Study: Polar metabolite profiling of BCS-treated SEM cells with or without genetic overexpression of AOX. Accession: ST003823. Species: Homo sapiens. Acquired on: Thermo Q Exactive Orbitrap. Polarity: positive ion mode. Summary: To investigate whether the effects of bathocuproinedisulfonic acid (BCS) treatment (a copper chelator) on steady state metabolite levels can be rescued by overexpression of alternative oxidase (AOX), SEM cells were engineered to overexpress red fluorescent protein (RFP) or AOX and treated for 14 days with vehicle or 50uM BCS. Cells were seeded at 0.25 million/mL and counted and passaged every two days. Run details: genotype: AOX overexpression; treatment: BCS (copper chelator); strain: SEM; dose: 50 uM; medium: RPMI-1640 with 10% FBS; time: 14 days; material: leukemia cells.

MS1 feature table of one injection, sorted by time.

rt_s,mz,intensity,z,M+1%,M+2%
1066,183.101,7.2e4,-,-,-
1066,252.997,7.2e4,-,-,-
1066,162.953,5.9e4,-,-,-
1066,71.085,4.9e4,-,-,-
1068,447.345,1.8e5,-,-,-
1069,173.081,1.8e5,-,-,-
1069,186.944,1.3e5,-,-,-
1069,287.220,1.2e5,-,-,-
1069,484.842,9.2e4,-,-,-
1069,124.039,8.8e4,-,-,-
1069,77.641,8.4e4,-,-,-
1069,84.963,7.3e4,-,-,-
1071,340.900,2.1e5,-,-,-
1071,331.207,1.4e5,-,-,-
1071,484.894,1.4e5,-,-,-
1071,72.757,1.0e5,-,-,-
1071,290.883,9.2e4,-,-,-
1071,107.070,8.0e4,-,-,-
1072,761.786,2.3e5,-,-,-
1072,553.312,1.8e5,-,-,-
1072,413.858,1.5e5,-,-,-
1072,142.966,1.2e5,-,-,-
1072,234.823,9.5e4,-,-,-
1073,274.935,4.4e5,-,-,-
1073,601.845,4.4e5,-,-,-
1073,528.853,2.9e5,-,-,-
1073,404.884,2.6e5,-,-,-
1073,297.920,2.4e5,-,-,-
1073,234.901,2.4e5,-,-,-
1073,497.854,2.3e5,-,-,-
1073,615.306,2.1e5,-,-,-
1073,666.318,2.0e5,-,-,-
1073,781.296,2.0e5,-,-,-
1073,261.130,1.8e5,-,-,-
1073,273.167,1.7e5,-,-,-
1073,171.099,1.7e5,-,-,-
1073,301.139,1.6e5,-,-,-
1073,332.914,1.5e5,-,-,-
1073,438.831,1.5e5,-,-,-
1073,372.906,1.4e5,-,-,-
1073,235.013,1.3e5,-,-,-
1073,115.123,1.3e5,-,-,-
1073,593.329,1.3e5,-,-,-
1073,128.980,9.5e4,-,-,-
1075,886.758,5.0e5,-,-,-
1075,488.840,4.4e5,-,-,-
1075,292.875,3.6e5,-,-,-
1075,937.771,3.6e5,-,-,-
1075,758.811,3.2e5,-,-,-
1075,919.732,2.9e5,-,-,-
1075,941.709,2.5e5,-,-,-
1075,739.307,2.3e5,-,-,-
1075,73.196,2.2e5,-,-,-
1075,332.867,2.1e5,-,-,-
1075,792.287,2.1e5,2,52,-
1075,239.088,2.0e5,-,-,-
1075,441.295,2.0e5,-,-,-
1075,398.838,2.0e5,-,-,-
1075,834.281,1.9e5,2,80,-
1075,822.737,1.8e5,-,-,-
1075,606.292,1.7e5,-,-,-
1075,302.904,1.6e5,-,-,-
1075,149.117,1.6e5,-,-,-
1075,624.325,1.5e5,-,-,-
1075,896.279,1.4e5,-,-,-
1075,226.904,1.3e5,-,-,-
1075,296.925,1.3e5,-,-,-
1075,70.753,1.2e5,-,-,-
1075,442.899,1.2e5,-,-,-
1075,80.085,1.1e5,-,-,-
1075,862.802,1.1e5,-,-,-
1075,77.640,9.3e4,-,-,-
1075,236.933,8.8e4,-,-,-
1076,731.745,5.0e5,-,-,-
1076,751.764,4.9e5,-,-,-
1076,128.914,4.7e5,-,-,-
1076,855.756,4.6e5,-,-,-
1076,853.784,4.3e5,-,-,-
1076,526.830,4.0e5,-,-,-
1076,815.741,3.7e5,-,-,-
1076,572.803,3.6e5,-,-,-
1076,274.922,3.5e5,-,-,-
1076,908.741,3.3e5,-,-,-
1076,793.758,3.1e5,-,-,-
1076,837.717,2.7e5,-,-,-
1076,128.937,2.6e5,-,-,-
1076,688.295,2.5e5,-,-,-
1076,250.948,2.4e5,-,-,-
1076,823.288,2.3e5,2,98,-
1076,380.847,2.2e5,-,-,-
1076,317.914,2.2e5,-,-,-
1076,992.722,2.1e5,-,-,-
1076,846.737,2.0e5,-,-,-
1076,477.844,2.0e5,-,-,-
1076,213.146,2.0e5,-,-,-
1076,803.278,1.9e5,-,-,-
1076,215.125,1.8e5,-,-,-
1076,697.314,1.7e5,-,-,-
1076,294.872,1.6e5,-,-,-
1076,169.980,1.6e5,-,-,-
1076,510.849,1.6e5,-,-,-
1076,921.706,1.6e5,-,-,-
1076,613.333,1.5e5,-,-,-
1076,185.114,1.5e5,-,-,-
1076,77.642,1.5e5,-,-,-
1076,464.854,1.4e5,-,-,-
1076,408.867,1.3e5,-,-,-
1076,854.285,1.3e5,-,-,-
1076,722.773,1.3e5,-,-,-
1076,234.821,1.3e5,-,-,-
1076,699.286,1.2e5,-,-,-
1076,909.242,9.8e4,-,-,-
1076,82.089,9.4e4,-,-,-
1076,79.646,9.1e4,-,-,-
1078,895.777,4.9e5,-,-,-
1078,234.927,4.0e5,-,-,-
1078,340.858,3.2e5,-,-,-
1078,765.732,2.9e5,-,-,-
1078,842.792,2.9e5,-,-,-
1078,413.264,2.8e5,-,-,-
1078,234.076,2.6e5,-,-,-
1078,708.306,2.2e5,-,-,-
1078,994.696,2.2e5,-,-,-
1078,466.854,2.2e5,-,-,-
1078,979.758,2.1e5,-,-,-
1078,728.316,2.0e5,-,-,-
1078,866.714,1.9e5,-,-,-
1078,889.737,1.8e5,-,-,-
1078,907.271,1.7e5,2,130,-
1078,887.259,1.7e5,-,-,-
1078,504.803,1.6e5,-,-,-
1078,730.290,1.6e5,-,-,-
1078,72.758,1.5e5,-,-,-
1078,659.271,1.5e5,-,-,-
1078,425.285,1.5e5,-,-,-
1078,381.902,1.4e5,-,-,-
1078,679.264,1.4e5,2,131,-
1078,89.416,8.9e4,-,-,-
1078,416.896,8.2e4,-,-,-
1078,86.060,7.2e4,-,-,-
1079,976.659,4.6e5,-,-,-
1079,948.757,4.0e5,-,-,-
1079,674.830,3.5e5,-,-,-
1079,981.731,3.4e5,1,34,-
1079,778.821,3.2e5,-,-,-
1079,356.911,3.1e5,-,-,-
1079,739.809,2.7e5,-,-,-
1079,961.721,2.5e5,-,-,-
1079,435.853,2.5e5,-,-,-
1079,750.293,2.4e5,2,61,-
1079,761.285,2.3e5,-,-,-
1079,559.852,2.2e5,-,-,-
1079,817.713,2.1e5,-,-,-
1079,753.737,2.1e5,-,-,-
1079,75.200,1.7e5,-,-,-
1079,438.877,1.7e5,-,-,-
1079,712.252,1.6e5,-,-,-
1079,590.853,1.5e5,-,-,-
1079,971.241,1.4e5,-,-,-
1079,949.259,1.2e5,-,-,-
1079,70.315,1.1e5,-,-,-
1079,859.702,1.1e5,-,-,-
1079,266.943,1.0e5,-,-,-
1079,84.969,9.4e4,-,-,-
1079,100.752,9.1e4,-,-,-
1079,86.974,8.2e4,-,-,-
1079,91.859,7.2e4,-,-,-
1081,959.749,4.6e5,-,-,-
1081,615.808,4.1e5,1,51,-
1081,84.963,3.4e5,-,-,-
1081,762.757,3.1e5,-,-,-
1081,316.919,3.0e5,-,-,-
1081,805.753,2.5e5,-,-,-
1081,783.770,2.2e5,-,-,-
1081,719.297,2.0e5,-,-,-
1081,689.766,2.0e5,-,-,-
1081,70.754,2.0e5,-,-,-
1081,677.304,1.9e5,-,-,-
1081,943.681,1.9e5,-,-,-
1081,655.326,1.8e5,-,-,-
1081,298.921,1.7e5,-,-,-
1081,316.905,1.7e5,-,-,-
1081,876.268,1.7e5,-,-,-
1081,80.085,1.3e5,-,-,-
1081,812.298,1.3e5,-,-,-
1081,803.778,1.1e5,-,-,-
1081,75.199,8.7e4,-,-,-
1081,91.420,7.5e4,-,-,-
1082,157.083,4.1e5,-,-,-
1082,398.882,3.9e5,-,-,-
1082,509.848,3.8e5,-,-,-
1082,128.962,3.8e5,-,-,-
1082,888.733,3.3e5,-,-,-
1082,824.759,3.3e5,-,-,-
1082,721.771,3.1e5,-,-,-
1082,972.712,2.9e5,-,-,-
1082,877.738,2.8e5,-,-,-
1082,572.817,2.5e5,-,-,-
1082,422.883,2.4e5,-,-,-
1082,766.732,2.4e5,-,-,-
1082,918.262,2.1e5,2,71,-
1082,795.730,2.1e5,-,-,-
1082,462.876,2.0e5,-,-,-
1082,686.323,1.9e5,-,-,-
1082,770.304,1.8e5,-,-,-
1082,594.829,1.7e5,-,-,-
1082,827.735,1.7e5,-,-,-
1082,104.008,1.7e5,-,-,-
1082,708.806,1.7e5,-,-,-
1082,844.714,1.6e5,-,-,-
1082,983.704,1.6e5,-,-,-
1082,960.250,1.6e5,-,-,-
1082,646.308,1.2e5,-,-,-
1082,378.877,9.2e4,-,-,-
1082,85.219,8.8e4,-,-,-
1082,98.984,8.3e4,-,-,-
1082,84.531,6.1e4,-,-,-
1084,128.961,4.6e5,-,-,-
1084,709.777,4.1e5,-,-,-
1084,835.752,3.2e5,-,-,-
1084,784.729,2.9e5,-,-,-
1084,773.747,2.1e5,-,-,-
1084,248.930,1.8e5,-,-,-
1084,102.974,1.7e5,-,-,-
1084,582.337,1.5e5,-,-,-
1084,286.927,1.2e5,-,-,-
1084,484.842,1.2e5,-,-,-
1084,275.030,1.1e5,-,-,-
1084,342.895,1.1e5,-,-,-
1084,106.971,8.0e4,-,-,-
1085,170.950,2.8e5,-,-,-
1085,84.963,2.6e5,-,-,-
1085,315.904,1.9e5,-,-,-
1085,100.112,1.2e5,-,-,-
1085,814.269,1.2e5,-,-,-
1085,212.032,9.9e4,-,-,-
1085,129.102,9.2e4,-,-,-
1085,89.059,8.4e4,-,-,-
1085,83.060,7.6e4,-,-,-
1087,128.939,1.8e5,-,-,-
1087,125.071,1.4e5,-,-,-
1087,542.321,1.3e5,-,-,-
1087,128.937,1.2e5,-,-,-
1087,116.107,5.5e4,-,-,-
1088,128.915,4.3e5,-,-,-
1088,151.111,1.1e5,-,-,-
1088,142.966,1.1e5,-,-,-
1088,327.076,5.5e4,-,-,-
1090,199.169,1.4e5,-,-,-
1090,154.044,1.1e5,-,-,-
1090,250.999,1.1e5,-,-,-
1090,418.869,9.3e4,-,-,-
1090,868.720,5.9e4,-,-,-
1090,115.075,5.7e4,-,-,-
1090,183.101,5.7e4,-,-,-
1091,150.026,1.4e5,-,-,-
1091,213.109,1.0e5,-,-,-
1091,191.127,9.6e4,-,-,-
1091,116.070,8.4e4,-,-,-
1091,178.122,7.8e4,-,-,-
1091,83.060,7.3e4,-,-,-
1091,235.153,6.9e4,-,-,-
1091,223.063,5.1e4,-,-,-
1093,147.168,1.2e5,-,-,-
1093,186.944,1.2e5,-,-,-
1093,296.130,9.4e4,-,-,-
1093,226.936,8.5e4,-,-,-
1093,804.723,7.7e4,-,-,-
1093,235.168,6.0e4,-,-,-
1093,537.165,5.0e4,-,-,-
1094,180.964,2.1e5,-,-,-
1094,202.921,1.2e5,-,-,-
1094,117.091,8.0e4,-,-,-
1094,136.062,7.7e4,-,-,-
1094,132.102,7.4e4,-,-,-
1094,139.075,6.7e4,-,-,-
1094,684.194,6.6e4,-,-,-
1094,228.232,6.3e4,-,-,-
1094,462.145,6.3e4,-,-,-
1094,97.076,5.8e4,-,-,-
1094,150.127,5.4e4,-,-,-
1094,125.096,5.3e4,-,-,-
1094,206.943,5.2e4,-,-,-
1096,331.000,2.0e5,-,-,-
1096,205.085,1.7e5,-,-,-
1096,128.993,1.4e5,-,-,-
1096,152.128,9.8e4,-,-,-
1096,610.178,9.2e4,-,-,-
1096,421.333,8.4e4,-,-,-
1096,167.106,8.3e4,-,-,-
1096,292.907,7.8e4,-,-,-
1096,141.138,7.3e4,-,-,-
1096,434.332,7.1e4,-,-,-
1096,328.010,6.9e4,-,-,-
1096,73.065,6.8e4,-,-,-
1096,207.159,5.7e4,-,-,-
1096,91.054,5.5e4,-,-,-
1096,89.107,4.6e4,-,-,-
1097,140.971,2.4e5,-,-,-
1097,421.320,6.3e4,-,-,-
1097,136.112,6.1e4,-,-,-
1097,252.997,5.6e4,-,-,-
1097,162.953,5.5e4,-,-,-
1097,181.122,5.4e4,-,-,-
1097,200.128,4.0e4,-,-,-
1097,162.929,3.6e4,-,-,-
1099,111.055,9.5e4,-,-,-
1099,213.159,8.9e4,-,-,-
1099,239.128,6.8e4,-,-,-
1099,123.080,4.4e4,-,-,-
1099,203.223,4.3e4,-,-,-
1100,304.247,1.0e5,-,-,-
1100,480.855,9.6e4,-,-,-
1100,780.704,7.1e4,-,-,-
1100,202.180,6.2e4,-,-,-
1100,253.179,5.9e4,-,-,-
1100,139.050,5.0e4,-,-,-
1100,71.085,3.9e4,-,-,-
1100,209.153,3.9e4,-,-,-
1100,167.081,3.1e4,-,-,-
1102,462.818,4.7e5,-,-,-
1102,334.873,3.1e5,-,-,-
1102,568.781,3.1e5,-,-,-
1102,502.811,2.8e5,-,-,-
1102,418.854,2.7e5,-,-,-
1102,440.836,1.9e5,-,-,-
1102,608.774,1.4e5,-,-,-
1102,546.803,1.3e5,-,-,-
1102,630.779,1.2e5,-,-,-
1102,194.117,1.2e5,-,-,-
1102,670.799,1.1e5,-,-,-
1102,674.740,1.1e5,-,-,-
1102,524.819,1.1e5,-,-,-
1102,652.762,1.0e5,-,-,-
1102,436.839,1.0e5,-,-,-
1102,502.837,9.9e4,-,-,-
1102,330.875,9.3e4,-,-,-
1102,608.801,8.9e4,-,-,-
1102,692.777,8.8e4,-,-,-
1102,736.743,8.3e4,-,-,-
1102,714.760,7.5e4,-,-,-
1102,237.169,7.5e4,-,-,-
1102,358.852,7.4e4,-,-,-
1102,112.112,6.8e4,-,-,-
1102,144.921,6.6e4,-,-,-
1102,167.033,5.6e4,-,-,-
1102,714.734,5.5e4,-,-,-
1102,211.169,4.2e4,-,-,-
1102,648.817,4.2e4,-,-,-
1102,159.149,4.1e4,-,-,-
1102,612.175,3.9e4,-,-,-
1102,114.055,3.9e4,-,-,-
1102,84.911,3.3e4,-,-,-
1102,98.096,3.2e4,-,-,-
1103,224.912,2.5e5,-,-,-
1103,312.891,1.3e5,-,-,-
1103,193.143,1.2e5,-,-,-
1103,268.901,9.3e4,-,-,-
1103,228.909,7.3e4,-,-,-
1103,564.835,6.4e4,-,-,-
1103,177.054,6.1e4,-,-,-
1103,144.932,5.5e4,-,-,-
1103,586.818,5.5e4,-,-,-
1103,396.872,5.4e4,-,-,-
1103,542.857,5.1e4,-,-,-
1103,279.179,4.2e4,-,-,-
1103,96.044,3.7e4,-,-,-
1105,478.792,2.1e5,-,-,-
1105,146.980,1.3e5,-,-,-
1105,584.755,1.2e5,-,-,-
1105,518.785,1.2e5,-,-,-
1105,186.918,9.2e4,-,-,-
1105,690.715,7.4e4,-,-,-
1105,646.754,6.1e4,-,-,-
1105,686.769,5.3e4,-,-,-
1105,624.745,5.2e4,-,-,-
1105,562.773,5.1e4,-,-,-
1105,706.689,5.0e4,-,-,-
1105,668.738,5.0e4,-,-,-
1106,372.828,4.0e5,-,-,-
1106,412.820,2.7e5,-,-,-
1106,350.846,1.5e5,-,-,-
1106,434.828,1.0e5,-,-,-
1106,456.810,8.9e4,-,-,-
1106,144.922,8.5e4,-,-,-
1106,600.730,8.3e4,-,-,-
1106,374.825,7.1e4,-,-,-
1106,496.829,6.8e4,-,-,-
1106,624.770,6.1e4,-,-,-
1106,540.794,5.7e4,-,-,-
1106,578.748,4.8e4,-,-,-
1106,758.212,4.7e4,-,-,-
1106,640.719,4.1e4,-,-,-
1106,346.849,3.4e4,-,-,-
1108,144.982,3.8e5,-,-,-
1108,428.794,1.9e5,-,-,-
1108,268.863,1.8e5,-,-,-
1108,494.767,1.7e5,-,-,-
1108,308.855,1.0e5,-,-,-
1108,115.123,8.3e4,-,-,-
